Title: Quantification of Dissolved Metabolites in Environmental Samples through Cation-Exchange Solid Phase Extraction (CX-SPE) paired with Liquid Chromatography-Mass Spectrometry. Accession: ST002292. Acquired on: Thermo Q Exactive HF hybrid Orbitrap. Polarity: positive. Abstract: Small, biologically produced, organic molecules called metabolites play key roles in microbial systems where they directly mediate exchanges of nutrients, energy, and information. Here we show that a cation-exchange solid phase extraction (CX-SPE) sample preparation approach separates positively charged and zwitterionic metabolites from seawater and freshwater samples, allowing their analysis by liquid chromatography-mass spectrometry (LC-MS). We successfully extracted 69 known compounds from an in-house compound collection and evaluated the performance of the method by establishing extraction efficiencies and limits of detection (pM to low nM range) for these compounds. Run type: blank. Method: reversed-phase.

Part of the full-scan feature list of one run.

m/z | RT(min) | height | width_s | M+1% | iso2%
328.101 | 4.47 | 1.2e6 | 3 | 20 | 4
520.334 | 4.51 | 6.0e5 | 3 | 26 | -
109.102 | 4.56 | 6.6e5 | 4 | 8 | -
152.107 | 4.57 | 6.3e5 | 9 | 10 | -
328.101 | 4.73 | 3.3e6 | 3 | 20 | 4
166.086 | 4.74 | 6.4e6 | 3 | 9 | -
109.102 | 4.74 | 5.2e5 | 3 | 8 | -
160.076 | 4.80 | 4.9e6 | 4 | 11 | -
328.101 | 4.82 | 4.9e6 | 2 | 18 | 4
182.108 | 4.89 | 3.5e6 | 4 | 9 | -
265.055 | 4.89 | 7.8e5 | 4 | - | -
134.090 | 4.90 | 4.6e6 | 4 | 9 | 5
151.055 | 4.90 | 3.7e6 | 4 | 13 | -
133.084 | 4.90 | 2.3e6 | 4 | 10 | 18
306.081 | 4.90 | 6.7e5 | 4 | 9 | -
160.060 | 4.90 | 5.3e5 | 3 | 16 | -
181.102 | 4.90 | 2.1e7 | 4 | 11 | 2
135.097 | 4.90 | 2.7e6 | 4 | 12 | -
171.568 | 4.90 | 2.3e6 | 4 | 12 | -
151.092 | 4.90 | 6.3e5 | 4 | 12 | -
180.096 | 4.91 | 1.9e6 | 4 | - | -
182.154 | 4.92 | 1.8e6 | 7 | 12 | -
171.149 | 4.93 | 3.4e7 | 5 | 10 | -
228.069 | 4.95 | 7.7e5 | 9 | - | -
177.055 | 5.00 | 1.5e6 | 4 | 9 | -
143.040 | 5.00 | 1.0e6 | 272 | - | -
152.107 | 5.03 | 5.5e5 | 5 | 8 | -
160.076 | 5.04 | 4.5e6 | 5 | 11 | -
309.228 | 5.05 | 1.2e6 | 6 | 16 | -
331.210 | 5.05 | 9.9e5 | 7 | 18 | -
254.118 | 5.06 | 7.4e5 | 3 | 15 | -
135.081 | 5.06 | 3.4e6 | 5 | 9 | -
149.024 | 5.11 | 1.4e6 | 4 | 7 | -
155.060 | 5.12 | 9.5e5 | 3 | 13 | -
144.138 | 5.15 | 9.5e5 | 5 | 8 | -
155.053 | 5.15 | 5.6e5 | 6 | 10 | -
209.202 | 5.15 | 1.3e6 | 21 | 14 | -
150.092 | 5.17 | 5.6e5 | 4 | 7 | -
328.101 | 5.18 | 1.2e6 | 3 | 17 | 4
471.355 | 5.21 | 9.8e5 | 2 | 26 | -
161.096 | 5.23 | 6.8e5 | 3 | 10 | -
328.101 | 5.27 | 9.6e6 | 3 | 19 | 4
149.060 | 5.32 | 9.3e5 | 3 | 7 | -
233.079 | 5.32 | 6.3e5 | 3 | 12 | -
328.101 | 5.34 | 9.8e6 | 3 | 19 | 4
157.122 | 5.36 | 6.6e5 | 3 | 9 | -
139.112 | 5.36 | 7.3e5 | 3 | 9 | -
166.123 | 5.38 | 5.9e5 | 6 | 12 | -
151.092 | 5.38 | 8.7e5 | 3 | 10 | -
280.133 | 5.40 | 1.0e7 | 3 | 19 | 2
191.070 | 5.49 | 1.0e6 | 3 | 10 | -
328.101 | 5.51 | 7.9e5 | 3 | 18 | 4
166.123 | 5.56 | 7.4e5 | 6 | 10 | -
191.107 | 5.61 | 2.1e6 | 3 | 11 | -
166.123 | 5.78 | 8.7e5 | 8 | 9 | -
161.060 | 5.87 | 3.1e6 | 3 | 11 | -
196.170 | 5.90 | 7.2e5 | 12 | - | -
177.091 | 5.96 | 6.1e5 | 5 | - | -
230.175 | 5.98 | 9.0e5 | 3 | 12 | -
227.176 | 6.00 | 7.0e5 | 3 | 29 | -
453.344 | 6.01 | 6.3e6 | 3 | 26 | 3
475.326 | 6.01 | 1.0e6 | 3 | 25 | 3
498.402 | 6.01 | 8.6e5 | 3 | 27 | 5
227.103 | 6.01 | 1.2e6 | 3 | 12 | -
246.113 | 6.01 | 1.1e6 | 3 | 13 | -
328.224 | 6.01 | 9.6e5 | 3 | 14 | -
149.096 | 6.08 | 2.8e6 | 4 | 9 | -
204.139 | 6.10 | 7.5e5 | 3 | 14 | -
167.070 | 6.12 | 1.8e6 | 3 | 9 | -
144.138 | 6.17 | 7.9e5 | 4 | 8 | -
422.143 | 6.17 | 6.0e5 | 3 | 26 | -
206.081 | 6.18 | 6.3e5 | 3 | 11 | -
421.093 | 6.23 | 7.0e5 | 3 | 28 | 9
200.147 | 6.23 | 5.6e5 | 92 | - | -
356.132 | 6.28 | 5.9e5 | 3 | 21 | 5
205.123 | 6.30 | 1.9e6 | 3 | 12 | -
421.093 | 6.33 | 9.7e5 | 5 | 27 | 10
180.138 | 6.36 | 6.0e5 | 5 | 12 | -
173.060 | 6.36 | 2.0e7 | 3 | 12 | 1
202.217 | 6.42 | 1.2e6 | 3 | - | -
97.992 | 6.43 | 5.6e6 | 266 | 2 | -
154.990 | 6.43 | 3.2e6 | 261 | - | -
184.170 | 6.44 | 1.9e8 | 3 | 12 | 1
367.332 | 6.44 | 4.6e6 | 2 | 23 | 3
229.228 | 6.44 | 1.5e6 | 4 | 12 | -
123.041 | 6.44 | 1.1e6 | 247 | - | -
185.167 | 6.44 | 6.7e5 | 3 | 15 | -
173.102 | 6.44 | 5.6e5 | 3 | 19 | -
111.040 | 6.45 | 3.1e6 | 169 | - | -
206.152 | 6.45 | 5.6e5 | 3 | 13 | -
110.020 | 6.46 | 4.3e6 | 239 | - | -
209.201 | 6.56 | 6.6e5 | 69 | - | -
330.264 | 6.59 | 1.5e6 | 3 | 17 | 2
194.154 | 6.61 | 8.5e5 | 5 | 12 | -
173.165 | 6.65 | 7.2e5 | 3 | 9 | -
180.138 | 6.65 | 5.6e5 | 6 | - | -
194.064 | 6.70 | 1.6e6 | 4 | 9 | 4
229.032 | 6.71 | 2.2e6 | 3 | 12 | 4
188.107 | 6.71 | 6.0e5 | 4 | 12 | -
194.064 | 6.84 | 1.1e6 | 4 | 9 | -
209.100 | 6.92 | 7.2e5 | 4 | 12 | 4
199.181 | 6.94 | 1.6e7 | 4 | 12 | 1
194.154 | 6.94 | 1.0e6 | 6 | - | -
244.191 | 6.96 | 1.1e6 | 3 | 12 | -
192.139 | 7.02 | 8.4e5 | 3 | 12 | -
151.035 | 7.05 | 6.1e5 | 336 | - | -
261.110 | 7.05 | 5.5e5 | 3 | 15 | -
336.196 | 7.05 | 2.1e6 | 3 | 23 | 2
411.090 | 7.10 | 7.0e5 | 3 | 25 | 4
197.100 | 7.11 | 1.9e6 | 3 | 10 | 4
188.107 | 7.14 | 5.8e5 | 4 | 14 | -
196.170 | 7.19 | 1.0e7 | 4 | 12 | 1
215.053 | 7.20 | 3.8e6 | 3 | 13 | 4
241.086 | 7.20 | 6.8e5 | 3 | 13 | -
209.060 | 7.22 | 1.1e6 | 3 | 16 | -
158.154 | 7.22 | 8.4e5 | 4 | 9 | -
439.122 | 7.24 | 9.7e5 | 2 | 29 | 4
456.148 | 7.24 | 5.9e5 | 2 | 25 | -
421.111 | 7.24 | 5.7e5 | 2 | 24 | -
187.076 | 7.30 | 3.0e6 | 3 | 12 | -
139.018 | 7.37 | 9.4e6 | 164 | - | -
194.154 | 7.42 | 6.1e5 | 4 | 14 | -
149.024 | 7.47 | 6.4e5 | 4 | 7 | -
102.034 | 7.49 | 2.5e7 | 184 | - | -
196.170 | 7.50 | 5.9e7 | 4 | 13 | 1
391.333 | 7.50 | 5.3e5 | 2 | 30 | -
241.228 | 7.51 | 7.7e5 | 3 | 15 | -
104.031 | 7.51 | 6.9e5 | 166 | - | -
286.157 | 7.52 | 1.1e6 | 2 | 10 | -
336.196 | 7.54 | 4.2e6 | 3 | 23 | 3
158.154 | 7.54 | 6.5e5 | 3 | 11 | -
219.102 | 7.54 | 7.7e5 | 3 | 12 | -
177.091 | 7.55 | 1.1e6 | 3 | 11 | -
180.045 | 7.55 | 1.3e6 | 99 | - | -
102.536 | 7.60 | 2.3e6 | 168 | - | -
122.547 | 7.61 | 1.0e7 | 109 | - | -
123.049 | 7.61 | 1.1e6 | 104 | - | -
94.046 | 7.61 | 7.2e5 | 146 | - | -
198.186 | 7.65 | 2.7e6 | 3 | 11 | -
164.067 | 7.65 | 6.7e5 | 149 | - | -
188.564 | 7.65 | 5.4e5 | 2 | - | -
278.027 | 7.69 | 4.3e6 | 7 | - | -
319.054 | 7.69 | 3.1e6 | 6 | 14 | -
167.549 | 7.70 | 1.8e6 | 6 | - | -
196.048 | 7.70 | 3.5e6 | 6 | 16 | -
197.067 | 7.70 | 8.6e5 | 4 | 18 | -
294.000 | 7.70 | 7.0e5 | 5 | 9 | -
176.554 | 7.71 | 1.2e6 | 6 | - | -
254.078 | 7.71 | 7.1e5 | 2 | - | -
266.603 | 7.71 | 6.4e5 | 4 | 17 | -
141.001 | 7.71 | 1.1e7 | 4 | 6 | 4
215.090 | 7.71 | 2.4e6 | 4 | - | -
215.087 | 7.71 | 1.1e6 | 4 | - | -
427.173 | 7.71 | 7.7e5 | 3 | 22 | 11
352.631 | 7.71 | 7.7e5 | 4 | - | -
362.114 | 7.71 | 5.6e5 | 3 | 38 | -
214.090 | 7.72 | 3.5e8 | 4 | 11 | 5
118.065 | 7.72 | 6.6e7 | 4 | 9 | -
158.027 | 7.72 | 1.8e7 | 4 | 7 | 4
95.050 | 7.72 | 7.9e6 | 4 | 6 | -
438.157 | 7.72 | 2.4e6 | 3 | 59 | -
659.229 | 7.72 | 2.3e6 | 2 | 69 | -
231.117 | 7.72 | 1.8e6 | 4 | 12 | -
454.132 | 7.72 | 8.5e5 | 2 | 66 | -
370.067 | 7.72 | 8.2e5 | 6 | 15 | -
544.699 | 7.72 | 6.5e5 | 3 | 80 | -
439.155 | 7.72 | 5.8e5 | 3 | 62 | -
446.146 | 7.72 | 2.6e7 | 3 | 46 | -
360.118 | 7.72 | 1.8e7 | 3 | 37 | -
552.688 | 7.72 | 1.4e7 | 3 | 61 | -
282.076 | 7.72 | 3.5e6 | 4 | 26 | -
447.144 | 7.72 | 3.4e6 | 3 | 53 | -
275.088 | 7.72 | 2.7e6 | 5 | 30 | -
266.101 | 7.72 | 2.1e6 | 5 | 5 | -
511.125 | 7.72 | 1.9e6 | 3 | 23 | 11
380.096 | 7.72 | 1.7e6 | 5 | 21 | 7
368.104 | 7.72 | 1.7e6 | 3 | 45 | -
294.603 | 7.72 | 1.4e6 | 4 | - | -
262.582 | 7.72 | 1.1e6 | 4 | - | -
236.072 | 7.72 | 9.9e5 | 4 | 15 | -
276.086 | 7.72 | 8.2e5 | 4 | - | -
448.142 | 7.72 | 7.3e5 | 3 | 60 | -
199.054 | 7.72 | 6.2e5 | 4 | 11 | -
274.090 | 7.73 | 3.0e7 | 5 | 26 | -
339.605 | 7.73 | 1.0e7 | 3 | 33 | -
339.069 | 7.73 | 4.5e6 | 5 | 14 | 6
361.116 | 7.73 | 2.3e6 | 3 | 40 | -
352.129 | 7.73 | 1.6e6 | 3 | 9 | -
340.603 | 7.73 | 1.2e6 | 3 | 36 | -
542.123 | 7.73 | 8.0e5 | 4 | 25 | 38
237.091 | 7.73 | 6.7e5 | 3 | 16 | -
253.577 | 7.73 | 3.1e6 | 4 | 21 | -
180.073 | 7.74 | 2.1e6 | 6 | - | -
440.153 | 7.74 | 1.0e6 | 2 | 33 | -
190.058 | 7.74 | 6.6e5 | 6 | 21 | -
188.062 | 7.74 | 3.0e7 | 7 | 17 | -
208.575 | 7.74 | 7.5e6 | 6 | 18 | -
189.060 | 7.75 | 1.6e6 | 6 | 21 | -
177.091 | 7.78 | 5.9e5 | 4 | 12 | -
276.015 | 7.80 | 1.3e6 | 13 | 15 | 10
225.095 | 7.82 | 1.5e6 | 2 | 12 | 6
219.138 | 7.83 | 1.6e6 | 3 | 14 | -
123.041 | 7.85 | 1.0e6 | 139 | - | -
255.159 | 7.89 | 5.8e5 | 4 | 15 | -
188.564 | 7.91 | 5.7e5 | 2 | - | -
193.564 | 7.94 | 7.5e5 | 5 | 19 | -
226.180 | 7.95 | 2.0e6 | 4 | 14 | -
244.191 | 7.95 | 1.8e6 | 3 | 13 | -
206.154 | 7.96 | 1.3e6 | 3 | 13 | -
149.024 | 8.00 | 2.5e6 | 5 | 7 | -
223.097 | 8.00 | 7.9e5 | 4 | 12 | -
177.055 | 8.01 | 1.0e6 | 4 | 11 | -
233.118 | 8.13 | 1.6e6 | 3 | 13 | -
331.248 | 8.18 | 5.2e5 | 6 | 21 | -
226.200 | 8.21 | 1.0e6 | 22 | - | -
239.107 | 8.21 | 3.1e6 | 3 | 15 | 1
225.196 | 8.24 | 7.6e6 | 23 | - | -
182.136 | 8.24 | 6.5e5 | 82 | - | -
255.102 | 8.31 | 6.5e5 | 3 | 20 | -
237.091 | 8.31 | 5.8e5 | 3 | 16 | -
200.572 | 8.39 | 2.1e6 | 3 | 18 | -
256.137 | 8.39 | 1.3e6 | 3 | 13 | 4
239.110 | 8.39 | 7.2e6 | 3 | 13 | 4
284.168 | 8.39 | 1.5e6 | 3 | 16 | 4
228.196 | 8.45 | 2.4e6 | 9 | 12 | -
251.107 | 8.45 | 9.7e5 | 3 | 18 | -
269.118 | 8.45 | 5.8e5 | 3 | 21 | -
172.170 | 8.52 | 5.4e5 | 3 | 11 | -
168.016 | 8.53 | 5.6e5 | 398 | - | -
276.015 | 8.54 | 2.2e6 | 7 | 14 | 10
237.091 | 8.55 | 6.5e5 | 3 | 16 | -
269.154 | 8.65 | 1.8e6 | 3 | 19 | -
331.248 | 8.66 | 5.3e5 | 3 | 17 | -
233.154 | 8.67 | 4.4e6 | 3 | 15 | 1
97.992 | 8.69 | 5.3e6 | 333 | - | -
188.055 | 8.70 | 7.7e5 | 3 | 20 | -
237.091 | 8.71 | 2.3e7 | 3 | 17 | 1
255.102 | 8.71 | 1.7e7 | 3 | 18 | 1
208.568 | 8.71 | 3.6e6 | 3 | 25 | -
277.084 | 8.71 | 1.1e6 | 3 | 19 | -
300.160 | 8.71 | 7.6e5 | 2 | 21 | -
238.123 | 8.71 | 6.6e5 | 3 | 17 | -
375.102 | 8.71 | 5.7e5 | 3 | 22 | -
269.154 | 8.73 | 1.3e7 | 5 | 20 | 2
314.212 | 8.73 | 4.6e6 | 5 | 20 | 2
286.181 | 8.73 | 1.4e6 | 3 | 21 | -
291.136 | 8.73 | 9.1e5 | 5 | 18 | -
333.264 | 8.75 | 6.3e5 | 3 | 17 | -
247.133 | 8.75 | 3.0e6 | 3 | 15 | -
235.076 | 8.76 | 3.2e6 | 3 | 15 | -
253.086 | 8.76 | 1.8e6 | 3 | 17 | -
195.102 | 8.76 | 8.8e5 | 6 | 12 | -
207.560 | 8.76 | 5.3e5 | 3 | 26 | -
274.274 | 8.82 | 8.3e5 | 8 | - | -
249.131 | 8.86 | 7.7e5 | 3 | 15 | 6
269.118 | 8.92 | 5.4e5 | 3 | 16 | -
314.186 | 8.95 | 1.1e6 | 3 | 25 | -
237.128 | 9.00 | 6.4e6 | 3 | 18 | 2
265.123 | 9.00 | 4.1e6 | 3 | 18 | 2
283.133 | 9.00 | 3.0e6 | 3 | 19 | 2
328.191 | 9.00 | 5.6e5 | 3 | 23 | -
228.106 | 9.00 | 3.0e6 | 3 | 10 | 4
202.070 | 9.00 | 1.4e6 | 3 | 22 | -
305.115 | 9.00 | 6.0e5 | 3 | 21 | -
274.274 | 9.05 | 9.7e6 | 4 | 17 | 1
255.102 | 9.05 | 5.3e5 | 3 | 15 | -
230.248 | 9.07 | 7.6e5 | 4 | 16 | -
382.057 | 9.10 | 1.9e6 | 4 | 19 | 8
261.149 | 9.17 | 6.4e5 | 4 | 17 | -
290.269 | 9.22 | 1.1e6 | 4 | 17 | -
253.123 | 9.38 | 9.4e5 | 3 | 18 | -
241.174 | 9.41 | 8.7e5 | 9 | - | -
170.097 | 9.41 | 8.4e5 | 3 | 12 | -
283.133 | 9.41 | 7.6e6 | 3 | 19 | 1
265.123 | 9.41 | 5.7e6 | 3 | 18 | 1
237.128 | 9.41 | 2.0e6 | 3 | 16 | -
222.584 | 9.41 | 1.0e6 | 3 | 26 | -
328.191 | 9.41 | 8.9e5 | 3 | 19 | -
305.115 | 9.41 | 8.0e5 | 3 | 18 | -
460.270 | 9.57 | 3.0e6 | 3 | 27 | 4
432.239 | 9.57 | 2.3e6 | 3 | 23 | 4
415.212 | 9.57 | 2.2e6 | 3 | 25 | 4
164.067 | 9.59 | 8.1e5 | 387 | - | -
283.133 | 9.60 | 1.7e6 | 3 | 18 | -
265.123 | 9.60 | 9.8e5 | 3 | 17 | -
265.123 | 9.71 | 6.3e5 | 3 | 19 | -
283.133 | 9.72 | 1.0e6 | 3 | 20 | -
149.060 | 9.73 | 5.9e5 | 3 | 9 | -
352.306 | 9.76 | 7.1e5 | 3 | 18 | -
317.212 | 9.77 | 1.3e6 | 3 | 20 | -
396.333 | 9.79 | 7.9e5 | 3 | 23 | -
317.212 | 9.95 | 1.0e6 | 4 | 21 | -
315.196 | 10.01 | 4.3e6 | 3 | 20 | 2
238.615 | 10.01 | 8.2e5 | 3 | 24 | -
123.041 | 10.07 | 9.1e5 | 218 | - | -
139.018 | 10.14 | 1.1e7 | 392 | - | -
302.306 | 10.14 | 1.2e6 | 3 | 20 | 3
277.180 | 10.22 | 5.8e5 | 3 | 19 | -
297.059 | 10.29 | 1.9e6 | 5 | 10 | 16
116.053 | 10.29 | 1.2e6 | 5 | 5 | 4
167.013 | 10.36 | 1.0e7 | 410 | - | -
235.170 | 10.47 | 7.3e5 | 3 | 14 | -
302.155 | 10.51 | 5.6e5 | 3 | 23 | -
468.391 | 10.54 | 5.7e5 | 4 | 26 | -
424.364 | 10.55 | 5.3e5 | 3 | 27 | -
432.260 | 10.56 | 8.6e5 | 3 | 23 | -
277.217 | 10.56 | 6.9e5 | 3 | 17 | -
405.054 | 10.57 | 8.8e5 | 9 | 27 | 39
163.076 | 10.65 | 7.4e5 | 7 | - | -
365.137 | 10.66 | 5.5e5 | 7 | 20 | -
405.054 | 10.75 | 8.4e5 | 5 | - | -
302.154 | 10.76 | 1.5e6 | 3 | 22 | 2
295.227 | 10.81 | 6.9e5 | 6 | 20 | -
482.406 | 10.91 | 5.5e5 | 3 | 25 | -
313.144 | 10.93 | 3.4e6 | 3 | 19 | 2
358.202 | 10.93 | 1.4e6 | 3 | 24 | 2
438.380 | 10.93 | 8.2e5 | 3 | 24 | -
149.024 | 10.93 | 2.1e6 | 4 | 8 | -
335.126 | 10.93 | 8.5e5 | 3 | 20 | -
91.055 | 10.93 | 7.0e5 | 3 | 7 | -
394.354 | 10.96 | 7.4e5 | 4 | 21 | -
252.139 | 11.02 | 1.0e6 | 3 | 28 | -
306.291 | 11.16 | 8.3e5 | 10 | 18 | -
306.291 | 11.33 | 1.5e6 | 4 | 18 | 3
390.286 | 11.33 | 5.8e5 | 6 | 16 | -
102.536 | 11.45 | 2.6e6 | 409 | - | -
104.031 | 11.50 | 8.1e5 | 401 | - | -
102.034 | 11.53 | 2.9e7 | 415 | - | -
208.040 | 11.58 | 3.3e6 | 432 | - | -
94.046 | 11.62 | 9.7e5 | 397 | - | -
110.021 | 11.84 | 4.6e6 | 404 | - | -
420.333 | 11.88 | 1.4e6 | 3 | 27 | 3
425.288 | 11.88 | 9.6e5 | 3 | 24 | -
122.547 | 12.02 | 1.7e7 | 437 | - | -
123.049 | 12.02 | 1.9e6 | 432 | - | -
180.045 | 12.04 | 2.4e6 | 386 | - | -
382.311 | 12.26 | 2.7e6 | 3 | 28 | 4
406.217 | 12.26 | 1.9e6 | 3 | 29 | 4
284.295 | 12.30 | 2.1e6 | 3 | 18 | 2
310.311 | 12.52 | 2.8e6 | 7 | 21 | -
198.011 | 12.59 | 7.8e5 | 458 | - | -
338.342 | 12.71 | 8.8e5 | 15 | 21 | -
228.196 | 12.71 | 7.5e5 | 4 | 15 | -
111.021 | 12.74 | 5.7e5 | 23 | - | -
312.327 | 12.91 | 1.1e6 | 5 | 21 | -
338.342 | 12.94 | 2.2e6 | 3 | 25 | 3
111.021 | 13.00 | 5.8e5 | 9 | - | -
338.342 | 13.07 | 4.3e7 | 3 | 24 | 3
250.188 | 13.07 | 1.3e6 | 3 | 27 | -
675.678 | 13.07 | 7.8e5 | 3 | 51 | 12
229.675 | 13.07 | 5.6e5 | 3 | 25 | -
391.285 | 13.08 | 6.6e5 | 3 | 25 | -
111.021 | 13.15 | 5.8e5 | 2 | - | -
364.358 | 13.16 | 1.3e6 | 4 | 27 | 4
111.021 | 13.24 | 5.6e5 | 10 | - | -
111.021 | 13.35 | 5.8e5 | 2 | - | -
111.021 | 13.42 | 6.0e5 | 9 | - | -
366.374 | 13.45 | 9.4e5 | 3 | 24 | 4
340.358 | 13.48 | 6.2e5 | 3 | 22 | -
111.021 | 13.53 | 5.8e5 | 3 | - | -
366.374 | 13.57 | 8.3e5 | 4 | 23 | 3
531.409 | 13.86 | 8.5e5 | 3 | 32 | 6
111.021 | 13.86 | 6.4e5 | 21 | - | -
111.021 | 14.01 | 6.7e5 | 16 | - | -
92.038 | 14.11 | 7.7e5 | 381 | - | -
536.167 | 14.25 | 5.6e5 | 3 | 38 | 31
382.441 | 14.30 | 5.9e5 | 11 | 29 | -
537.537 | 14.41 | 1.4e6 | 3 | 35 | 7
111.021 | 14.42 | 6.5e5 | 25 | - | -
532.441 | 14.60 | 5.8e6 | 3 | 34 | 5
537.396 | 14.60 | 3.1e6 | 3 | 32 | 5
515.414 | 14.60 | 3.0e6 | 3 | 33 | 5
560.472 | 14.60 | 1.3e6 | 3 | 36 | 6
512.505 | 14.66 | 9.7e5 | 5 | 34 | 6
565.568 | 14.76 | 1.2e6 | 4 | 36 | 7
111.021 | 14.83 | 6.4e5 | 78 | - | -
663.455 | 14.86 | 1.9e6 | 3 | 44 | 10
680.481 | 14.86 | 1.6e6 | 3 | 46 | 11
708.513 | 14.86 | 8.2e5 | 3 | 51 | 13
540.536 | 15.26 | 8.7e5 | 6 | 37 | 8
100.113 | 15.89 | 4.7e6 | 453 | - | -
282.132 | 17.88 | 5.9e5 | 137 | - | -
144.982 | 17.95 | 5.9e5 | 276 | - | -
225.196 | 17.95 | 2.7e6 | 214 | - | -
111.092 | 17.97 | 2.6e7 | 1 | - | -
151.098 | 17.97 | 3.8e6 | 2 | - | -
113.108 | 17.97 | 2.2e6 | 2 | - | -
138.103 | 17.97 | 2.1e6 | 1 | - | -
165.114 | 17.97 | 2.0e6 | 1 | - | -
150.103 | 17.97 | 1.7e6 | 2 | - | -
152.118 | 17.97 | 1.0e6 | 1 | - | -
190.109 | 17.97 | 9.8e5 | 2 | - | -
125.108 | 17.97 | 9.3e5 | 2 | - | -
139.123 | 17.97 | 7.5e5 | 1 | - | -
129.103 | 17.97 | 6.3e5 | 1 | - | -
123.092 | 17.97 | 5.5e5 | 1 | - | -
114.092 | 17.97 | 5.3e5 | 1 | - | -
